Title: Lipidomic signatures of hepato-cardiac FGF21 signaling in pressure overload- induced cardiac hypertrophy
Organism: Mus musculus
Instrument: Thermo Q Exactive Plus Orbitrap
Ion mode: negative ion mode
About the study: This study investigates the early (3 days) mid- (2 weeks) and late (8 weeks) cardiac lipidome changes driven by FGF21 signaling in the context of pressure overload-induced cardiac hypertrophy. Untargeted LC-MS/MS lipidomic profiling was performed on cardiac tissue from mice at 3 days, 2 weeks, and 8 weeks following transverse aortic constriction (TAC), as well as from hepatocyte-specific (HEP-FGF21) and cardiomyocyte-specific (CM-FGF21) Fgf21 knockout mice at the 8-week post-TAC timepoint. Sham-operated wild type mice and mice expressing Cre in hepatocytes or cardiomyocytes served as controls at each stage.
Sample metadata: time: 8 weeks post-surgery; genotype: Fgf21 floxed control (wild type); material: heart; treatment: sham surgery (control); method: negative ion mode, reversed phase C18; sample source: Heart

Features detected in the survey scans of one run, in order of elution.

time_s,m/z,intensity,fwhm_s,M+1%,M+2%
7,184.8887,3.7e5,3,-,-
9,216.8531,2.5e5,4,-,-
9,193.9258,1.3e5,24,-,-
10,210.8479,6.3e4,6,-,-
12,184.8887,3.9e5,16,-,-
12,161.8928,3.5e5,17,-,-
13,218.8772,1.3e5,3,-,-
14,198.8636,2.4e5,6,-,-
14,176.8583,6.2e4,5,-,-
15,218.8773,1.3e5,11,-,-
20,216.0126,2.1e5,13,-,-
22,176.8583,6.2e4,7,-,-
23,330.8577,2.7e5,13,-,-
25,198.8636,2.6e5,10,-,-
25,180.9724,1.8e5,14,-,-
25,201.9400,1.7e5,20,-,-
25,247.8922,1.1e5,6,-,-
26,187.8879,3.6e5,5,-,-
26,184.8888,3.5e5,6,-,-
26,216.8532,3.1e5,20,-,-
27,161.8929,3.0e5,7,-,-
27,202.8571,1.6e5,4,-,-
27,218.8772,1.2e5,2,-,-
29,323.0225,4.8e5,3,-,-
29,433.0324,1.1e5,3,-,-
29,647.0517,2.7e5,2,-,-
29,204.9884,1.0e5,4,-,-
38,245.1393,4.6e5,7,-,-
38,183.1380,3.8e5,7,-,-
38,331.1767,3.7e5,7,-,-
38,265.1476,2.9e5,11,-,-
41,271.1917,3.5e5,17,-,-
43,187.8878,4.2e5,40,-,-
47,204.9396,4.2e5,36,-,-
47,161.8928,3.6e5,17,-,-
55,269.2123,2.4e5,12,-,-
59,323.2234,2.6e5,12,-,-
61,439.3180,4.9e5,10,-,-
61,188.9972,1.7e5,17,-,-
63,295.0027,1.1e5,10,-,-
65,337.2393,3.6e5,16,-,-
65,180.9724,3.1e5,17,-,-
67,650.2829,3.7e5,6,37,-
67,206.9417,1.2e5,15,-,-
67,246.9998,8.9e4,15,-,-
67,316.9079,8.9e4,11,-,-
67,337.0299,6.9e4,15,-,-
68,161.8844,3.9e5,17,-,-
68,188.8867,3.6e5,15,-,-
68,161.8929,3.3e5,15,-,-
68,222.8777,2.9e5,15,-,-
68,158.8919,2.8e5,27,-,-
68,313.2389,2.7e5,6,-,-
68,159.8837,2.4e5,15,-,-
68,186.8870,2.2e5,15,-,-
68,220.8769,1.7e5,15,-,-
68,163.8865,1.3e5,15,-,-
68,419.2845,1.2e5,12,-,-
68,242.1760,1.1e5,42,-,-
68,224.8797,1.1e5,15,-,-
68,318.9051,9.4e4,15,-,-
68,236.9300,7.7e4,15,-,-
68,229.0090,7.6e4,15,-,-
68,222.9993,6.2e4,15,-,-
71,374.3283,3.2e5,6,-,-
71,312.1725,1.2e5,13,-,-
71,417.3051,1.1e5,9,-,-
71,431.2266,9.9e4,8,-,-
71,352.9978,8.9e4,14,-,-
71,419.0331,6.4e4,15,-,-
72,274.1452,3.8e5,5,-,-
72,351.2547,1.7e5,7,-,-
72,440.3309,1.2e5,9,-,-
72,307.9076,1.1e5,9,-,-
72,959.6116,7.9e4,6,-,-
72,226.9943,7.6e4,15,-,-
72,437.0237,7.5e4,13,-,-
72,541.0310,6.1e4,8,-,-
73,255.2330,4.1e5,6,-,-
73,299.2595,3.5e5,7,-,-
73,581.3269,2.6e5,9,35,-
73,480.3001,1.9e5,4,-,-
73,688.2621,1.7e5,4,-,-
73,391.1806,1.5e5,3,-,-
73,592.2929,1.4e5,4,-,-
73,241.1192,1.3e5,13,-,-
73,624.3521,1.1e5,5,-,-
73,557.3215,1.1e5,5,-,-
73,178.8873,9.0e4,13,-,-
73,218.9881,8.9e4,15,-,-
73,387.0271,8.7e4,15,-,-
73,273.0169,8.5e4,13,-,-
73,413.2918,8.1e4,10,-,-
73,365.0247,7.3e4,9,-,-
73,200.9972,7.1e4,13,-,-
73,230.9880,6.9e4,9,-,-
73,202.9929,6.8e4,13,-,-
73,529.0312,6.6e4,11,-,-
73,522.8743,6.4e4,10,-,-
73,188.0919,6.4e4,13,-,-
74,1035.6648,3.7e5,4,54,-
74,257.2123,2.9e5,15,-,-
74,654.3095,2.6e5,4,-,-
74,489.2604,2.0e5,4,-,-
74,530.3025,1.7e5,5,-,-
74,689.2603,1.5e5,5,-,-
74,608.3190,1.3e5,4,-,-
74,670.2887,8.9e4,5,-,-
74,259.0010,8.8e4,15,-,-
74,644.2935,8.2e4,4,-,-
74,444.3339,7.8e4,8,-,-
74,762.6011,6.6e4,12,-,-
75,452.3153,2.4e5,4,-,-
75,265.1481,1.6e5,15,-,-
75,859.5886,1.3e5,12,75,-
75,160.8850,1.2e5,15,-,-
76,156.8936,4.3e5,15,-,-
76,462.3444,2.6e5,5,-,-
76,484.3202,2.3e5,16,29,31
76,219.8781,1.6e5,13,-,-
76,218.8773,1.0e5,14,-,-
76,221.8783,9.6e4,12,-,-
76,311.1637,8.6e4,15,-,-
76,154.9913,6.7e4,13,-,-
76,433.0118,6.4e4,13,-,-
77,159.8927,4.6e5,16,-,-
77,184.8888,3.2e5,25,-,-
77,377.2375,2.3e5,4,-,-
77,192.8895,2.3e5,15,-,-
77,155.8858,1.9e5,15,-,-
77,216.8790,1.7e5,7,-,-
77,470.3491,9.8e4,4,-,-
77,506.3254,7.7e4,6,-,-
77,368.9998,6.6e4,12,-,-
77,180.9885,6.1e4,15,-,-
78,339.2005,4.4e5,9,23,-
78,281.2489,2.7e5,5,19,-
78,197.8514,2.5e5,4,-,-
78,388.2994,1.6e5,4,-,-
78,170.8322,1.6e5,3,-,-
78,295.2282,9.7e4,7,-,-
78,248.9732,9.0e4,15,-,-
78,186.9979,8.5e4,15,-,-
79,327.2547,1.3e5,6,-,-
79,311.2597,1.2e5,5,-,-
79,219.1133,8.5e4,4,-,-
79,214.9931,7.7e4,15,-,-
79,326.2707,6.2e4,5,-,-
81,450.6728,4.2e5,4,-,-
81,478.2941,3.5e5,5,-,-
81,494.3852,3.2e5,6,-,-
81,154.9729,2.9e5,9,-,-
81,298.2390,2.4e5,7,-,-
81,405.1956,2.0e5,5,-,-
81,433.3001,1.9e5,6,-,-
82,186.1125,3.0e5,6,-,-
82,265.0105,1.1e5,9,-,-
82,170.9863,1.1e5,8,-,-
82,152.9956,8.9e4,13,-,-
83,524.3360,4.3e5,4,-,-
83,365.2373,4.0e5,4,-,-
83,429.2862,2.8e5,5,-,-
83,518.3699,1.9e5,9,-,-
83,1004.6490,1.7e5,5,-,-
83,323.8851,1.3e5,8,-,-
83,579.0277,1.2e5,10,-,-
83,356.9992,1.1e5,6,-,-
83,342.2655,1.1e5,6,-,-
83,197.0023,9.2e4,32,-,-
83,371.0155,8.5e4,14,-,-
83,158.9772,4.1e5,5,-,-
83,235.1084,1.5e5,7,-,-
83,279.1714,1.2e5,6,-,-
83,447.0281,1.2e5,8,-,-
83,239.1286,1.1e5,10,-,-
83,171.0189,9.1e4,21,-,-
84,745.6107,2.2e5,9,65,-
84,355.0203,1.3e5,19,-,-
85,180.9724,4.3e5,7,-,-
85,206.9719,2.6e5,11,-,-
85,342.8556,2.5e5,11,-,-
85,193.9258,2.0e5,15,-,-
86,678.3144,4.1e5,4,49,-
86,526.3518,2.4e5,6,25,-
86,178.9767,2.0e5,12,-,-
86,341.8577,1.6e5,11,-,-
86,307.9074,1.1e5,4,-,-
86,373.0108,9.9e4,8,-,-
86,298.8672,7.7e4,15,-,-
86,365.2706,7.3e4,7,-,-
86,369.0360,6.4e4,7,-,-
86,230.9881,6.2e4,7,-,-
87,409.2637,3.4e5,4,-,-
87,655.4225,1.5e5,5,-,-
87,342.2765,1.3e5,9,-,-
87,447.3158,1.2e5,6,-,-
87,326.2707,6.6e4,5,-,-
88,257.2124,4.2e5,7,15,-
88,604.2625,8.6e4,5,-,-
90,379.2863,4.8e5,6,23,-
